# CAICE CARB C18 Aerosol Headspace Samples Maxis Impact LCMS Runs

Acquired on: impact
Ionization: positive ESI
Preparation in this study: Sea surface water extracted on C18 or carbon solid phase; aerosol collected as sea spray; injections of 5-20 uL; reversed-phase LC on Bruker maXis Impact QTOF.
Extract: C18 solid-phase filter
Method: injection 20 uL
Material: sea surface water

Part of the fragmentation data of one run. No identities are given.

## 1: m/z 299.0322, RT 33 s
mz[80.053]=9,mz[115.098]=12,mz[127.025]=5,mz[132.995]=11,mz[139.891]=10,mz[152.074]=9,mz[161.013]=11,mz[162.021]=10,mz[180.981]=11,mz[182.979]=10,mz[183.822]=6,mz[198.994]=100,mz[199.106]=16,mz[199.995]=10,mz[200.875]=5,mz[200.994]=54,mz[201.997]=5,mz[202.021]=12,mz[208.989]=66,mz[209.985]=15,mz[210.018]=10,mz[210.989]=48,mz[223.091]=6,mz[277.002]=5

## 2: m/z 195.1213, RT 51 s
mz[60.020]=4,mz[64.940]=3,mz[71.983]=3,mz[91.110]=3,mz[104.049]=22,mz[104.066]=5,mz[105.051]=5,mz[121.092]=4,mz[131.061]=100,mz[132.064]=30,mz[133.057]=3,mz[133.082]=4,mz[133.144]=4,mz[140.951]=5,mz[141.961]=5,mz[169.080]=5,mz[170.069]=4,mz[179.115]=4

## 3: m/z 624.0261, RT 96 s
mz[269.938]=2,mz[289.946]=2,mz[291.940]=1,mz[331.954]=2,mz[349.966]=1,mz[351.960]=2,mz[353.957]=1,mz[373.971]=1,mz[391.974]=1,mz[393.969]=4,mz[395.966]=1,mz[413.976]=2,mz[415.972]=3,mz[455.988]=4,mz[475.994]=3,mz[477.989]=5,mz[540.005]=13,mz[541.007]=2,mz[558.015]=7,mz[559.019]=1,mz[622.028]=100,mz[624.034]=2

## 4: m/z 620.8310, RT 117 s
mz[186.961]=6,mz[267.956]=5,mz[269.938]=6,mz[287.948]=6,mz[289.946]=9,mz[290.000]=5,mz[290.929]=6,mz[291.938]=6,mz[309.959]=5,mz[311.950]=5,mz[331.953]=11,mz[333.944]=5,mz[351.961]=14,mz[371.965]=5,mz[373.966]=8,mz[393.969]=16,mz[413.979]=16,mz[415.969]=14,mz[416.966]=7,mz[455.985]=17,mz[457.983]=8,mz[475.995]=18,mz[477.993]=35,mz[478.992]=7,mz[540.006]=100,mz[541.006]=15,mz[558.016]=35,mz[559.015]=8

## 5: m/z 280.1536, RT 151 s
mz[98.975]=14,mz[128.058]=9,mz[147.086]=9,mz[149.027]=10,mz[159.968]=9,mz[210.098]=19,mz[211.109]=9,mz[216.816]=8,mz[220.093]=10,mz[221.085]=18,mz[221.171]=12,mz[222.108]=10,mz[233.070]=9,mz[234.099]=36,mz[235.103]=21,mz[236.105]=78,mz[237.109]=16,mz[238.100]=8,mz[246.163]=9,mz[248.105]=20,mz[251.133]=100,mz[251.272]=12,mz[252.132]=21,mz[262.134]=9,mz[263.128]=15,mz[264.134]=16,mz[265.167]=8,mz[280.151]=34

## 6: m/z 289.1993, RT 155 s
mz[123.083]=12,mz[124.093]=6,mz[131.062]=19,mz[132.069]=19,mz[133.076]=6,mz[141.051]=7,mz[145.078]=10,mz[170.079]=7,mz[172.099]=6,mz[184.101]=8,mz[185.110]=10,mz[197.103]=17,mz[199.221]=7,mz[203.122]=7,mz[211.126]=7,mz[213.138]=24,mz[215.154]=12,mz[225.148]=7,mz[243.152]=50,mz[244.150]=16,mz[255.149]=100,mz[255.184]=9,mz[260.178]=32,mz[261.178]=7,mz[272.177]=10,mz[273.161]=21,mz[274.162]=6,mz[289.203]=17

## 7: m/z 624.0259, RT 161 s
mz[125.992]=2,mz[267.939]=1,mz[331.959]=3,mz[333.951]=1,mz[351.960]=2,mz[391.974]=1,mz[393.971]=4,mz[413.974]=3,mz[415.975]=2,mz[455.985]=2,mz[475.994]=2,mz[477.992]=5,mz[540.006]=14,mz[541.012]=2,mz[558.019]=4,mz[622.028]=100,mz[624.029]=2

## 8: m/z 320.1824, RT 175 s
mz[132.073]=6,mz[135.919]=6,mz[185.110]=6,mz[187.839]=5,mz[189.141]=6,mz[201.109]=11,mz[203.116]=6,mz[208.107]=5,mz[210.079]=5,mz[223.109]=5,mz[234.094]=5,mz[246.104]=9,mz[247.105]=10,mz[248.106]=14,mz[249.113]=8,mz[252.136]=5,mz[255.151]=7,mz[256.162]=5,mz[262.119]=6,mz[263.125]=8,mz[274.136]=21,mz[275.141]=6,mz[291.161]=100,mz[292.161]=22,mz[293.160]=5,mz[301.199]=7,mz[303.103]=6,mz[303.165]=18

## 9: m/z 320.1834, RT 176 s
mz[105.012]=3,mz[145.080]=3,mz[183.097]=3,mz[195.075]=2,mz[198.125]=3,mz[201.095]=3,mz[208.098]=3,mz[219.226]=3,mz[221.076]=4,mz[223.099]=5,mz[235.099]=5,mz[244.099]=2,mz[248.106]=10,mz[249.121]=4,mz[261.116]=2,mz[264.158]=3,mz[273.124]=5,mz[274.135]=15,mz[275.138]=7,mz[287.137]=3,mz[290.163]=3,mz[291.162]=100,mz[291.243]=3,mz[292.166]=17,mz[293.171]=4,mz[302.149]=2,mz[303.159]=9,mz[304.170]=5

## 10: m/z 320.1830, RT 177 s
mz[118.983]=2,mz[184.090]=3,mz[195.078]=3,mz[210.093]=2,mz[211.101]=6,mz[223.094]=3,mz[234.109]=3,mz[235.100]=3,mz[246.101]=2,mz[247.101]=5,mz[248.107]=20,mz[249.102]=3,mz[251.124]=3,mz[255.145]=3,mz[262.128]=3,mz[274.132]=10,mz[275.136]=4,mz[276.144]=3,mz[277.161]=3,mz[288.142]=3,mz[290.877]=3,mz[291.161]=100,mz[291.290]=2,mz[292.166]=15,mz[293.172]=2,mz[303.163]=16,mz[304.162]=5,mz[320.187]=7

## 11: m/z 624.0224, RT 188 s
mz[269.940]=1,mz[289.947]=2,mz[311.950]=1,mz[331.956]=2,mz[349.967]=1,mz[351.961]=2,mz[352.942]=1,mz[353.957]=2,mz[373.968]=1,mz[393.971]=4,mz[413.977]=3,mz[415.972]=2,mz[455.987]=3,mz[457.984]=1,mz[475.992]=2,mz[477.987]=5,mz[540.006]=14,mz[541.009]=2,mz[558.017]=5,mz[559.018]=1,mz[622.029]=100

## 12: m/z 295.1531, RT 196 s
mz[82.975]=5,mz[137.069]=10,mz[173.052]=8,mz[184.094]=11,mz[204.141]=8,mz[205.128]=8,mz[208.095]=7,mz[211.100]=100,mz[212.101]=6,mz[213.116]=8,mz[221.085]=8,mz[234.094]=8,mz[236.104]=18,mz[245.200]=9,mz[256.140]=7,mz[259.144]=8,mz[259.201]=6,mz[260.211]=6,mz[264.132]=8,mz[279.128]=7,mz[280.139]=8,mz[293.116]=6

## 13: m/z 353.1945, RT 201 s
mz[55.064]=8,mz[81.117]=10,mz[125.092]=15,mz[130.164]=7,mz[137.934]=11,mz[143.108]=19,mz[144.109]=10,mz[160.975]=7,mz[167.059]=12,mz[193.075]=8,mz[211.098]=100,mz[212.102]=34,mz[213.106]=9,mz[221.088]=10,mz[234.904]=8,mz[236.104]=10,mz[247.103]=8,mz[251.130]=9,mz[256.191]=9,mz[273.140]=8,mz[279.204]=7,mz[281.135]=8,mz[292.170]=8,mz[294.152]=7,mz[312.175]=8,mz[317.162]=9,mz[333.182]=12,mz[342.057]=9

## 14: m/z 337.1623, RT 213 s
mz[52.079]=6,mz[109.065]=6,mz[159.089]=6,mz[183.086]=7,mz[187.109]=7,mz[194.077]=8,mz[221.084]=12,mz[221.129]=6,mz[234.091]=8,mz[235.098]=27,mz[236.106]=100,mz[237.107]=28,mz[239.898]=6,mz[247.104]=9,mz[248.097]=7,mz[250.121]=8,mz[250.233]=7,mz[278.052]=6,mz[281.229]=16,mz[296.099]=6,mz[302.124]=6,mz[308.121]=8,mz[308.350]=7,mz[320.176]=7,mz[322.145]=17,mz[323.148]=9,mz[335.187]=6,mz[337.166]=57

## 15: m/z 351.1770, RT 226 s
mz[100.110]=8,mz[102.931]=7,mz[145.068]=7,mz[146.083]=8,mz[170.082]=10,mz[172.950]=8,mz[191.066]=7,mz[199.120]=7,mz[209.088]=8,mz[212.115]=9,mz[220.199]=7,mz[221.083]=22,mz[224.978]=10,mz[235.095]=25,mz[235.142]=8,mz[236.107]=100,mz[237.079]=16,mz[237.111]=16,mz[238.109]=15,mz[261.132]=7,mz[275.971]=7,mz[299.192]=7,mz[303.162]=21,mz[304.161]=18,mz[336.157]=18,mz[338.188]=7,mz[340.265]=9,mz[349.155]=13

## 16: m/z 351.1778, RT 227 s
mz[67.894]=8,mz[81.990]=7,mz[119.065]=7,mz[191.124]=8,mz[195.092]=7,mz[217.108]=7,mz[221.080]=16,mz[235.099]=22,mz[236.107]=100,mz[237.112]=30,mz[247.108]=13,mz[248.098]=9,mz[250.006]=9,mz[250.123]=9,mz[272.953]=7,mz[288.014]=9,mz[290.160]=8,mz[292.160]=8,mz[294.264]=7,mz[303.165]=26,mz[311.792]=7,mz[319.152]=9,mz[324.191]=8,mz[334.138]=7,mz[335.218]=9,mz[336.159]=20,mz[337.180]=9,mz[351.183]=64

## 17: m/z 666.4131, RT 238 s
mz[161.019]=14,mz[200.963]=12,mz[202.980]=15,mz[227.005]=13,mz[254.983]=11,mz[279.969]=13,mz[308.884]=11,mz[337.026]=11,mz[373.156]=14,mz[409.956]=13,mz[413.135]=11,mz[461.303]=12,mz[480.896]=10,mz[484.772]=10,mz[514.875]=11,mz[522.842]=10,mz[531.824]=12,mz[534.938]=11,mz[537.871]=10,mz[540.006]=11,mz[540.106]=13,mz[543.833]=10,mz[558.025]=12,mz[585.295]=10,mz[590.797]=10,mz[622.025]=100,mz[623.018]=24,mz[649.430]=10

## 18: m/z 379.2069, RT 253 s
mz[134.077]=7,mz[142.956]=8,mz[144.097]=11,mz[164.915]=9,mz[191.110]=7,mz[203.116]=11,mz[210.768]=8,mz[211.106]=9,mz[235.099]=22,mz[235.871]=10,mz[236.108]=100,mz[236.275]=8,mz[237.105]=10,mz[238.112]=9,mz[275.981]=9,mz[280.132]=8,mz[295.032]=8,mz[304.146]=7,mz[317.269]=11,mz[321.091]=10,mz[333.259]=7,mz[344.172]=9,mz[361.203]=7,mz[361.286]=9,mz[362.188]=7,mz[364.200]=19,mz[365.186]=7,mz[377.192]=11

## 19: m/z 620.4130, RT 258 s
mz[125.992]=8,mz[186.963]=11,mz[221.142]=6,mz[248.923]=7,mz[270.997]=6,mz[289.948]=8,mz[290.008]=7,mz[290.936]=11,mz[329.960]=9,mz[331.954]=13,mz[333.954]=7,mz[353.952]=14,mz[393.970]=33,mz[395.965]=10,mz[396.981]=6,mz[398.978]=9,mz[413.973]=19,mz[415.973]=16,mz[455.987]=36,mz[475.997]=21,mz[477.002]=11,mz[477.991]=47,mz[520.007]=7,mz[540.005]=100,mz[541.013]=18,mz[542.010]=7,mz[558.018]=33,mz[559.010]=10

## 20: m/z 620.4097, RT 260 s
mz[177.109]=8,mz[186.965]=8,mz[269.939]=21,mz[287.951]=11,mz[289.944]=11,mz[290.926]=8,mz[291.939]=10,mz[331.952]=15,mz[332.956]=8,mz[333.955]=8,mz[349.968]=10,mz[351.959]=8,mz[354.934]=8,mz[371.977]=9,mz[373.961]=10,mz[393.973]=20,mz[413.979]=31,mz[415.972]=19,mz[455.987]=29,mz[457.990]=9,mz[475.993]=21,mz[477.987]=55,mz[478.988]=11,mz[540.004]=100,mz[540.087]=8,mz[541.012]=17,mz[558.015]=32,mz[559.026]=13

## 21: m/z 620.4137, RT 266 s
mz[125.989]=14,mz[245.936]=7,mz[279.999]=6,mz[287.950]=7,mz[289.941]=13,mz[292.922]=5,mz[331.950]=7,mz[349.967]=6,mz[351.962]=12,mz[353.957]=6,mz[373.970]=8,mz[391.984]=7,mz[393.968]=23,mz[394.976]=5,mz[395.964]=10,mz[413.975]=14,mz[414.969]=6,mz[415.971]=22,mz[455.987]=11,mz[457.983]=7,mz[475.991]=16,mz[477.992]=38,mz[478.038]=5,mz[478.984]=8,mz[540.005]=100,mz[541.012]=14,mz[558.015]=42,mz[602.022]=7

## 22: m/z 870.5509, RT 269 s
mz[103.077]=4,mz[103.101]=4,mz[104.991]=7,mz[133.085]=9,mz[147.103]=5,mz[147.125]=4,mz[149.110]=3,mz[177.110]=6,mz[187.077]=3,mz[219.132]=3,mz[220.166]=3,mz[232.970]=4,mz[233.128]=4,mz[233.190]=100,mz[234.196]=17,mz[279.185]=4,mz[286.764]=4,mz[307.146]=3,mz[571.836]=3,mz[610.883]=3,mz[622.033]=4,mz[641.897]=4,mz[678.093]=3,mz[688.676]=4,mz[701.810]=3,mz[710.275]=4,mz[721.186]=3,mz[821.760]=3

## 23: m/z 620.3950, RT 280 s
mz[177.115]=8,mz[243.936]=7,mz[245.937]=10,mz[248.985]=8,mz[268.987]=8,mz[274.939]=8,mz[287.953]=8,mz[289.946]=9,mz[290.926]=7,mz[291.945]=10,mz[311.952]=11,mz[331.956]=14,mz[333.952]=7,mz[349.961]=8,mz[351.956]=8,mz[353.956]=7,mz[371.962]=9,mz[373.967]=9,mz[393.972]=38,mz[394.969]=9,mz[413.973]=14,mz[415.972]=26,mz[455.990]=22,mz[475.994]=32,mz[477.991]=49,mz[540.002]=100,mz[541.005]=14,mz[558.014]=42

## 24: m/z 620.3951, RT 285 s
mz[103.077]=7,mz[133.090]=6,mz[177.117]=8,mz[247.936]=6,mz[248.972]=6,mz[269.938]=8,mz[289.944]=9,mz[291.938]=7,mz[292.931]=8,mz[311.011]=6,mz[331.953]=13,mz[333.952]=6,mz[336.957]=7,mz[351.965]=11,mz[373.965]=10,mz[391.979]=9,mz[393.968]=25,mz[413.975]=15,mz[415.970]=10,mz[416.966]=7,mz[455.986]=22,mz[475.995]=22,mz[477.990]=50,mz[540.006]=100,mz[541.009]=17,mz[558.017]=29,mz[559.018]=9,mz[559.083]=6

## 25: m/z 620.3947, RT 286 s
mz[177.111]=6,mz[186.962]=6,mz[269.932]=6,mz[274.929]=7,mz[289.938]=7,mz[309.943]=6,mz[331.959]=15,mz[332.958]=6,mz[333.947]=12,mz[334.943]=6,mz[351.958]=14,mz[353.953]=10,mz[373.966]=9,mz[391.977]=7,mz[393.969]=16,mz[413.977]=13,mz[414.969]=6,mz[415.972]=17,mz[455.986]=18,mz[475.993]=22,mz[477.000]=5,mz[477.989]=30,mz[495.988]=6,mz[520.000]=6,mz[540.004]=100,mz[541.002]=13,mz[558.016]=25,mz[559.021]=6

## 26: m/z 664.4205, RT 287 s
mz[103.072]=25,mz[133.089]=54,mz[134.093]=14,mz[140.091]=13,mz[147.105]=14,mz[148.104]=11,mz[191.126]=15,mz[210.087]=13,mz[215.156]=14,mz[228.148]=14,mz[264.963]=12,mz[279.187]=13,mz[303.196]=12,mz[308.931]=13,mz[365.049]=17,mz[393.960]=14,mz[420.974]=17,mz[456.323]=12,mz[465.695]=13,mz[475.994]=12,mz[477.981]=12,mz[478.836]=13,mz[484.273]=13,mz[490.806]=12,mz[497.206]=12,mz[622.024]=100,mz[623.025]=25,mz[624.011]=15

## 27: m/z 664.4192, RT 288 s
mz[101.059]=10,mz[126.142]=11,mz[133.086]=11,mz[146.056]=12,mz[147.105]=17,mz[153.099]=11,mz[175.098]=11,mz[177.130]=20,mz[191.124]=10,mz[195.133]=9,mz[211.965]=9,mz[235.151]=10,mz[254.973]=9,mz[272.930]=9,mz[279.025]=11,mz[283.172]=11,mz[288.879]=10,mz[323.218]=9,mz[366.121]=10,mz[374.990]=11,mz[426.087]=10,mz[507.255]=14,mz[524.753]=9,mz[539.995]=9,mz[605.386]=10,mz[622.030]=100,mz[623.018]=12,mz[662.329]=9

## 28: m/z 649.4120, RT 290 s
mz[69.973]=7,mz[103.073]=6,mz[109.073]=5,mz[133.089]=8,mz[134.091]=5,mz[155.096]=7,mz[177.119]=16,mz[199.132]=6,mz[220.107]=5,mz[240.188]=6,mz[268.996]=5,mz[306.352]=6,mz[323.227]=6,mz[351.041]=6,mz[351.966]=6,mz[360.905]=5,mz[361.158]=5,mz[389.059]=5,mz[400.903]=5,mz[438.836]=8,mz[478.005]=10,mz[520.013]=6,mz[540.013]=13,mz[541.007]=6,mz[558.021]=7,mz[622.028]=100,mz[623.034]=16,mz[649.410]=5

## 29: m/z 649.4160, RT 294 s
mz[102.066]=6,mz[103.074]=11,mz[124.082]=6,mz[127.072]=7,mz[129.073]=6,mz[131.074]=6,mz[133.086]=18,mz[140.094]=11,mz[147.104]=15,mz[162.106]=7,mz[177.113]=19,mz[195.107]=6,mz[206.137]=6,mz[213.142]=6,mz[221.138]=6,mz[228.987]=6,mz[367.237]=6,mz[385.252]=6,mz[407.235]=7,mz[460.304]=6,mz[477.989]=6,mz[504.728]=7,mz[540.014]=6,mz[557.927]=6,mz[588.730]=6,mz[619.826]=7,mz[622.027]=100,mz[623.033]=11

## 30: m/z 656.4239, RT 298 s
mz[69.020]=16,mz[102.062]=13,mz[133.086]=40,mz[134.095]=15,mz[175.093]=14,mz[175.130]=14,mz[177.111]=20,mz[184.118]=16,mz[188.967]=13,mz[191.135]=14,mz[199.129]=14,mz[215.153]=14,mz[250.164]=17,mz[263.018]=13,mz[271.094]=16,mz[314.896]=17,mz[363.425]=14,mz[368.232]=15,mz[369.015]=15,mz[417.166]=14,mz[476.329]=14,mz[484.995]=14,mz[540.007]=18,mz[605.783]=16,mz[622.027]=100,mz[622.129]=18,mz[623.036]=26,mz[624.040]=16

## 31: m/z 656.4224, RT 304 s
mz[102.068]=13,mz[103.072]=14,mz[129.094]=13,mz[133.087]=21,mz[134.087]=13,mz[140.098]=34,mz[146.097]=17,mz[147.103]=14,mz[162.110]=14,mz[166.092]=14,mz[177.106]=21,mz[178.119]=28,mz[221.130]=13,mz[235.160]=13,mz[243.057]=18,mz[279.184]=17,mz[309.951]=13,mz[323.204]=13,mz[330.965]=13,mz[395.270]=13,mz[398.427]=14,mz[428.036]=13,mz[477.992]=21,mz[480.927]=16,mz[528.765]=13,mz[539.870]=13,mz[622.027]=100,mz[623.036]=31

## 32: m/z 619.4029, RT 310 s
mz[133.086]=14,mz[147.100]=16,mz[177.114]=7,mz[182.974]=8,mz[206.975]=8,mz[289.943]=8,mz[290.928]=9,mz[292.918]=9,mz[309.955]=8,mz[327.963]=9,mz[331.955]=22,mz[333.947]=9,mz[351.956]=12,mz[352.946]=10,mz[353.961]=9,mz[371.972]=8,mz[393.971]=42,mz[395.969]=8,mz[413.985]=28,mz[414.973]=9,mz[415.975]=20,mz[455.986]=30,mz[457.988]=8,mz[475.997]=18,mz[477.988]=43,mz[540.005]=100,mz[541.005]=18,mz[558.013]=27

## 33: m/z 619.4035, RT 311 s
mz[103.075]=10,mz[125.993]=11,mz[140.091]=10,mz[147.101]=9,mz[147.122]=10,mz[186.968]=7,mz[254.939]=9,mz[289.944]=10,mz[290.932]=18,mz[291.941]=12,mz[329.958]=18,mz[351.960]=12,mz[352.941]=11,mz[352.970]=9,mz[372.968]=8,mz[391.977]=9,mz[393.969]=31,mz[395.966]=11,mz[413.976]=14,mz[415.975]=14,mz[455.985]=16,mz[457.980]=9,mz[475.995]=29,mz[477.991]=54,mz[478.987]=11,mz[537.997]=9,mz[540.005]=100,mz[558.012]=36

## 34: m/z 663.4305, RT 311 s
mz[101.060]=10,mz[103.072]=27,mz[109.069]=14,mz[116.086]=16,mz[124.080]=12,mz[133.083]=18,mz[140.093]=13,mz[142.094]=11,mz[147.102]=22,mz[160.111]=12,mz[169.111]=11,mz[177.105]=28,mz[191.128]=20,mz[202.123]=12,mz[208.968]=10,mz[235.146]=11,mz[236.162]=12,mz[256.825]=12,mz[265.173]=11,mz[276.705]=12,mz[279.178]=10,mz[326.182]=15,mz[367.245]=11,mz[413.992]=10,mz[480.308]=10,mz[548.881]=13,mz[622.031]=100,mz[632.435]=10

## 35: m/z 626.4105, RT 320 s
mz[103.077]=28,mz[131.089]=9,mz[133.085]=21,mz[133.107]=8,mz[144.095]=8,mz[147.098]=15,mz[191.129]=9,mz[202.918]=9,mz[228.990]=8,mz[237.141]=8,mz[239.144]=9,mz[270.928]=8,mz[288.960]=9,mz[293.992]=8,mz[356.975]=9,mz[413.980]=9,mz[417.012]=8,mz[458.298]=8,mz[460.197]=10,mz[460.888]=9,mz[469.307]=10,mz[477.023]=9,mz[477.983]=15,mz[479.990]=11,mz[539.990]=9,mz[541.007]=17,mz[623.027]=100,mz[624.034]=21

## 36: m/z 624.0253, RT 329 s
mz[204.973]=1,mz[245.941]=1,mz[274.936]=1,mz[287.948]=1,mz[289.946]=2,mz[291.939]=1,mz[309.957]=1,mz[311.948]=1,mz[329.956]=1,mz[331.950]=2,mz[351.965]=2,mz[353.948]=2,mz[371.971]=1,mz[373.968]=1,mz[393.975]=4,mz[395.957]=1,mz[413.976]=3,mz[415.969]=3,mz[455.992]=3,mz[457.984]=1,mz[475.993]=3,mz[477.990]=8,mz[478.991]=1,mz[540.008]=13,mz[541.007]=2,mz[558.017]=5,mz[622.029]=100,mz[624.029]=3

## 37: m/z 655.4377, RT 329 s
mz[125.995]=12,mz[129.091]=9,mz[145.106]=8,mz[146.097]=10,mz[147.104]=10,mz[155.102]=12,mz[161.016]=9,mz[203.148]=11,mz[223.166]=9,mz[245.973]=10,mz[262.993]=11,mz[268.999]=9,mz[285.893]=9,mz[304.972]=10,mz[316.971]=10,mz[332.940]=9,mz[477.009]=9,mz[477.982]=12,mz[494.032]=9,mz[500.996]=8,mz[540.009]=13,mz[557.871]=11,mz[558.018]=9,mz[579.030]=9,mz[603.373]=9,mz[622.030]=100,mz[623.033]=26,mz[647.552]=11

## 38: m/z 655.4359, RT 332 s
mz[118.087]=16,mz[135.097]=12,mz[158.079]=16,mz[158.968]=12,mz[174.055]=16,mz[198.165]=12,mz[201.976]=12,mz[214.975]=14,mz[221.141]=15,mz[242.180]=13,mz[250.179]=13,mz[262.984]=20,mz[272.973]=12,mz[293.191]=12,mz[330.939]=13,mz[331.946]=12,mz[337.213]=14,mz[342.882]=15,mz[351.977]=15,mz[365.440]=12,mz[379.951]=13,mz[389.212]=12,mz[416.947]=15,mz[540.009]=18,mz[622.024]=100,mz[622.210]=13,mz[622.666]=12,mz[623.030]=42

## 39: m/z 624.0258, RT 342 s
mz[133.087]=2,mz[153.101]=1,mz[208.962]=1,mz[267.948]=2,mz[269.944]=1,mz[270.005]=2,mz[289.941]=1,mz[290.935]=1,mz[291.942]=2,mz[311.945]=2,mz[331.959]=5,mz[333.951]=2,mz[353.955]=3,mz[393.974]=5,mz[413.974]=4,mz[414.951]=1,mz[415.973]=3,mz[455.990]=3,mz[457.985]=2,mz[475.994]=5,mz[477.988]=8,mz[478.982]=2,mz[540.005]=18,mz[541.007]=3,mz[558.014]=7,mz[559.016]=3,mz[622.027]=100,mz[624.032]=4

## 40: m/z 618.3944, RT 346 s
mz[182.976]=8,mz[221.088]=8,mz[241.107]=9,mz[246.925]=19,mz[287.951]=9,mz[289.939]=17,mz[289.999]=9,mz[290.934]=19,mz[292.927]=12,mz[331.956]=11,mz[333.950]=9,mz[351.957]=22,mz[351.990]=8,mz[353.963]=10,mz[373.986]=9,mz[393.974]=16,mz[395.957]=10,mz[410.915]=10,mz[413.975]=9,mz[415.979]=8,mz[416.967]=9,mz[455.987]=20,mz[475.989]=24,mz[477.992]=28,mz[539.908]=11,mz[540.006]=100,mz[541.007]=15,mz[558.020]=39

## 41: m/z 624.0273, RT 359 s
mz[125.990]=2,mz[246.923]=1,mz[269.939]=2,mz[274.935]=2,mz[292.918]=2,mz[309.951]=2,mz[329.956]=1,mz[331.953]=2,mz[333.942]=1,mz[350.954]=1,mz[352.942]=1,mz[393.970]=3,mz[395.974]=1,mz[413.978]=2,mz[415.973]=3,mz[455.992]=2,mz[457.984]=1,mz[475.992]=5,mz[477.986]=5,mz[478.990]=1,mz[479.990]=1,mz[540.005]=12,mz[541.007]=4,mz[558.014]=4,mz[602.010]=2,mz[621.925]=1,mz[622.028]=100,mz[624.035]=5

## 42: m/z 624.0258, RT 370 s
mz[125.992]=3,mz[212.918]=2,mz[287.947]=2,mz[289.941]=2,mz[291.938]=2,mz[304.975]=2,mz[309.951]=2,mz[311.005]=1,mz[331.948]=2,mz[351.962]=1,mz[373.955]=2,mz[393.974]=2,mz[395.972]=2,mz[411.979]=1,mz[413.983]=2,mz[414.960]=2,mz[415.969]=3,mz[455.986]=6,mz[475.995]=3,mz[477.990]=6,mz[480.003]=1,mz[540.006]=18,mz[541.005]=2,mz[558.016]=5,mz[559.027]=2,mz[622.029]=100,mz[622.253]=2,mz[624.031]=2

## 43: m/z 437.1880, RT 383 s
mz[97.064]=70,mz[109.110]=91,mz[119.082]=91,mz[120.092]=63,mz[121.088]=59,mz[128.951]=50,mz[135.079]=57,mz[136.084]=93,mz[161.096]=77,mz[222.964]=75,mz[223.127]=70,mz[234.180]=57,mz[251.206]=77,mz[259.153]=70,mz[262.993]=89,mz[282.136]=84,mz[286.956]=59,mz[303.120]=100,mz[312.931]=64,mz[334.374]=89,mz[362.864]=55,mz[367.374]=55,mz[373.371]=59,mz[387.931]=57,mz[393.773]=50,mz[407.187]=55,mz[418.125]=77,mz[433.459]=55

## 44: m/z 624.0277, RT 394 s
mz[167.939]=2,mz[214.974]=2,mz[228.978]=2,mz[248.985]=2,mz[254.923]=2,mz[254.988]=2,mz[285.942]=2,mz[289.947]=2,mz[309.949]=2,mz[331.954]=2,mz[351.955]=3,mz[373.951]=2,mz[393.970]=5,mz[395.972]=3,mz[413.982]=2,mz[415.973]=3,mz[416.977]=2,mz[444.775]=2,mz[455.996]=4,mz[457.985]=5,mz[475.989]=5,mz[477.989]=8,mz[478.990]=2,mz[540.006]=15,mz[558.013]=5,mz[619.292]=2,mz[622.027]=100,mz[624.034]=4

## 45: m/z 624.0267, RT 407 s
mz[124.002]=1,mz[186.994]=1,mz[228.993]=1,mz[247.933]=1,mz[274.935]=2,mz[289.941]=1,mz[290.934]=1,mz[331.954]=3,mz[336.960]=2,mz[351.959]=2,mz[352.948]=2,mz[393.969]=3,mz[413.978]=2,mz[414.969]=2,mz[415.971]=3,mz[455.988]=4,mz[456.984]=1,mz[475.993]=4,mz[477.994]=6,mz[478.994]=2,mz[494.008]=1,mz[519.985]=1,mz[540.008]=14,mz[541.006]=2,mz[558.019]=2,mz[621.910]=1,mz[622.030]=100,mz[624.032]=3

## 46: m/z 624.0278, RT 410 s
mz[123.993]=1,mz[186.991]=1,mz[206.975]=2,mz[234.201]=1,mz[248.920]=1,mz[255.921]=1,mz[269.938]=1,mz[289.947]=1,mz[291.941]=1,mz[311.955]=2,mz[351.964]=3,mz[352.943]=1,mz[371.970]=1,mz[378.971]=1,mz[393.970]=2,mz[412.001]=1,mz[413.980]=2,mz[455.990]=4,mz[457.982]=2,mz[475.996]=3,mz[477.990]=9,mz[517.993]=2,mz[540.002]=12,mz[541.003]=3,mz[558.009]=5,mz[602.018]=1,mz[622.029]=100,mz[624.032]=3

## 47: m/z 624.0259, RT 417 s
mz[125.990]=2,mz[186.998]=2,mz[228.978]=3,mz[287.942]=2,mz[290.933]=2,mz[310.996]=2,mz[311.942]=3,mz[331.952]=2,mz[349.963]=2,mz[353.959]=2,mz[354.942]=2,mz[393.970]=4,mz[413.975]=3,mz[414.959]=2,mz[415.974]=4,mz[416.986]=3,mz[455.987]=4,mz[457.980]=2,mz[475.994]=4,mz[477.992]=4,mz[478.980]=2,mz[495.997]=2,mz[540.006]=15,mz[541.002]=3,mz[558.017]=5,mz[620.010]=2,mz[622.030]=100,mz[622.149]=2

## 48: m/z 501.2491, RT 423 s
mz[104.994]=12,mz[172.984]=7,mz[186.998]=15,mz[188.076]=8,mz[189.035]=7,mz[208.956]=7,mz[219.059]=8,mz[220.973]=7,mz[221.053]=7,mz[223.071]=10,mz[228.996]=7,mz[240.965]=8,mz[255.066]=9,mz[256.965]=8,mz[259.009]=7,mz[267.885]=9,mz[269.002]=15,mz[269.962]=8,mz[270.842]=8,mz[287.203]=8,mz[338.961]=8,mz[339.092]=7,mz[354.893]=8,mz[397.185]=7,mz[404.187]=7,mz[429.704]=10,mz[462.838]=7,mz[501.256]=100

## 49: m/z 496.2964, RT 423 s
mz[66.058]=11,mz[80.087]=10,mz[107.047]=13,mz[141.066]=43,mz[149.061]=10,mz[159.075]=71,mz[160.078]=20,mz[173.172]=11,mz[177.085]=10,mz[183.073]=14,mz[184.900]=17,mz[200.918]=11,mz[201.013]=10,mz[201.087]=100,mz[201.135]=11,mz[202.096]=23,mz[203.094]=20,mz[219.175]=10,mz[220.175]=11,mz[250.985]=12,mz[262.990]=22,mz[294.214]=11,mz[325.135]=10,mz[330.256]=11,mz[336.841]=12,mz[348.925]=12,mz[350.993]=11,mz[367.151]=35

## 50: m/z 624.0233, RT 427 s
mz[168.000]=2,mz[191.963]=2,mz[228.978]=2,mz[229.925]=2,mz[289.942]=2,mz[291.939]=2,mz[309.954]=2,mz[329.112]=2,mz[331.957]=2,mz[332.954]=1,mz[333.949]=2,mz[351.963]=3,mz[393.970]=3,mz[413.983]=2,mz[415.969]=4,mz[455.989]=2,mz[456.073]=1,mz[458.991]=2,mz[475.989]=4,mz[477.990]=6,mz[505.372]=2,mz[540.006]=14,mz[541.011]=2,mz[558.013]=6,mz[620.803]=2,mz[622.029]=100,mz[622.282]=1,mz[624.025]=5

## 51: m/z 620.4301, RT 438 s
mz[140.009]=9,mz[179.203]=10,mz[230.938]=9,mz[274.938]=12,mz[289.940]=18,mz[307.949]=11,mz[310.018]=13,mz[329.972]=11,mz[349.958]=15,mz[351.960]=28,mz[353.961]=13,mz[356.955]=9,mz[373.966]=13,mz[388.001]=10,mz[391.969]=9,mz[393.976]=21,mz[395.333]=10,mz[413.978]=23,mz[415.969]=13,mz[455.986]=21,mz[456.995]=11,mz[475.990]=30,mz[477.987]=45,mz[478.987]=11,mz[540.006]=100,mz[541.000]=27,mz[558.013]=48,mz[560.008]=9
